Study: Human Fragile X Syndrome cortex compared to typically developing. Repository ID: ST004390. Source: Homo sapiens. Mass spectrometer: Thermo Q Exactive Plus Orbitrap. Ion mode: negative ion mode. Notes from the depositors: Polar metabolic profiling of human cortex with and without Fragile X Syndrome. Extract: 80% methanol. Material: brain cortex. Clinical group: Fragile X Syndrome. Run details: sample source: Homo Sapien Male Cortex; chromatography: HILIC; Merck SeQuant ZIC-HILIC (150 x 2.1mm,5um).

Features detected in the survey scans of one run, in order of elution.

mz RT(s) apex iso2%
135.080 309 1.4e5 -
504.140 309 6.5e4 -
296.100 309 4.4e4 -
276.102 309 3.6e4 -
331.008 309 3.5e4 -
232.028 309 3.2e4 -
337.045 310 4.5e4 -
309.026 311 2.8e5 -
191.061 311 1.0e5 -
154.050 311 9.9e4 -
172.061 311 9.5e4 -
251.104 311 8.1e4 -
234.956 311 7.1e4 -
301.152 311 6.1e4 -
587.099 311 4.9e4 -
625.068 311 3.9e4 -
446.953 311 3.3e4 -
337.016 311 3.1e4 -
473.055 311 3.5e4 -
223.028 312 1.7e5 -
96.976 312 5.5e4 -
250.039 314 2.8e5 -
346.119 314 2.2e5 -
310.030 314 6.2e4 -
294.049 314 5.9e4 -
97.149 314 5.7e4 -
204.106 314 5.3e4 -
131.083 314 4.6e4 -
233.191 314 3.7e4 -
213.008 315 2.9e5 -
115.075 315 2.5e5 -
311.026 315 1.5e5 3
135.047 315 1.4e5 -
258.079 315 1.3e5 -
134.980 315 1.3e5 -
90.029 315 1.2e5 -
172.986 315 1.2e5 -
137.037 315 1.1e5 -
609.094 315 9.7e4 -
135.019 315 9.7e4 -
227.086 315 8.9e4 -
175.010 315 8.5e4 -
290.983 315 7.8e4 -
344.183 315 7.3e4 -
429.078 315 6.9e4 -
314.982 315 4.7e4 -
257.083 315 4.5e4 -
309.017 315 4.0e4 -
132.995 315 3.9e4 -
229.083 315 3.6e4 -
245.133 315 3.3e4 -
236.009 315 3.2e4 -
120.056 316 2.9e5 -
131.035 316 2.9e5 -
171.067 316 2.8e5 -
130.040 316 2.7e5 -
121.051 316 2.6e5 -
105.045 316 2.4e5 -
133.051 316 2.3e5 -
118.040 316 2.2e5 -
91.029 316 2.2e5 -
134.035 316 1.9e5 -
148.051 316 1.9e5 -
122.034 316 1.7e5 -
328.040 316 1.7e5 -
136.051 316 1.6e5 -
123.055 316 1.4e5 -
186.078 316 1.2e5 -
225.088 316 1.1e5 -
117.035 316 1.1e5 -
146.071 316 1.0e5 -
135.042 316 9.6e4 -
467.047 316 9.5e4 -
452.076 316 8.7e4 -
228.089 316 8.0e4 -
158.126 316 7.4e4 -
230.104 316 6.6e4 -
293.039 316 6.5e4 -
133.015 316 6.1e4 -
237.088 316 6.1e4 -
237.005 316 6.1e4 -
227.165 316 5.6e4 -
213.185 316 5.6e4 -
326.082 316 5.4e4 -
242.104 316 5.4e4 -
243.100 316 5.3e4 -
424.134 316 5.0e4 -
220.147 316 4.6e4 -
141.091 316 4.5e4 -
348.057 316 4.1e4 -
239.105 316 3.7e4 -
362.139 316 3.5e4 -
135.037 318 1.3e5 -
72.992 318 7.3e4 -
347.123 318 4.5e4 -
588.102 318 3.2e4 -
375.104 318 8.9e4 -
271.975 319 2.1e5 -
135.082 319 9.6e4 -
146.024 319 7.9e4 -
271.070 319 7.5e4 -
222.016 319 6.9e4 -
354.093 319 4.2e4 -
331.163 319 3.8e4 -
301.121 319 3.7e4 -
232.028 319 3.5e4 -
290.990 319 3.3e4 -
260.125 319 3.3e4 -
347.079 319 3.3e4 -
272.973 319 1.4e5 -
187.032 321 2.5e5 -
188.048 321 1.4e5 -
192.001 321 1.4e5 -
75.007 321 1.3e5 -
187.015 321 1.1e5 -
226.968 321 8.6e4 -
113.054 321 6.4e4 -
255.243 321 4.2e4 -
254.249 321 4.1e4 -
462.221 321 3.2e4 -
393.128 321 3.2e4 -
80.964 322 9.5e4 -
158.015 322 8.7e4 -
247.045 322 5.4e4 -
222.011 322 4.6e4 -
235.039 322 4.1e4 -
429.211 322 3.5e4 -
288.095 322 3.4e4 -
583.115 322 6.6e4 -
114.023 323 1.2e5 -
172.957 323 1.1e5 -
293.126 323 9.4e4 -
132.091 323 7.9e4 -
348.953 323 7.4e4 -
258.921 323 4.8e4 -
235.170 323 4.7e4 -
232.028 323 4.0e4 -
441.068 323 3.4e4 -
425.094 324 2.9e5 -
286.056 325 2.6e5 -
287.990 325 2.3e5 -
154.061 325 1.0e5 -
289.986 325 9.5e4 -
126.030 325 9.0e4 -
264.074 325 8.8e4 -
295.058 325 4.4e4 -
220.147 325 3.4e4 -
444.077 325 3.5e4 -
925.718 326 7.2e4 -
252.965 326 6.7e4 -
686.143 326 6.0e4 -
315.101 326 5.9e4 -
261.066 326 5.2e4 -
342.567 326 4.4e4 -
163.061 328 3.5e5 -
159.067 328 2.8e5 -
121.040 328 2.7e5 -
172.062 328 2.0e5 -
137.034 328 1.8e5 -
187.061 328 1.4e5 -
228.089 328 1.3e5 -
185.082 328 1.1e5 -
225.089 328 1.1e5 -
187.024 328 9.0e4 -
461.079 328 9.0e4 -
213.078 328 8.8e4 -
230.104 328 7.1e4 -
322.041 328 6.9e4 -
243.100 328 6.8e4 -
386.132 328 5.7e4 -
133.030 328 5.2e4 -
242.104 328 5.2e4 -
241.084 328 5.1e4 -
229.084 328 4.9e4 -
223.009 328 4.8e4 -
264.100 328 4.7e4 -
231.099 328 4.4e4 -
254.105 328 4.0e4 -
566.270 328 3.8e4 -
248.079 328 3.3e4 -
246.100 328 3.1e4 -
279.060 328 1.2e5 -
576.119 328 3.2e4 -
460.083 328 3.1e4 -
233.084 329 1.2e5 -
224.094 329 6.5e4 -
255.100 329 5.2e4 -
239.105 329 4.5e4 -
372.189 329 4.3e4 -
253.084 329 4.3e4 -
244.094 329 3.7e4 -
447.076 329 3.7e4 -
226.073 329 3.6e4 -
364.095 329 1.1e5 -
372.105 331 7.0e4 -
366.963 331 5.6e4 -
257.089 331 4.9e4 -
274.074 331 3.3e4 -
184.097 332 3.1e5 -
208.072 332 1.6e5 -
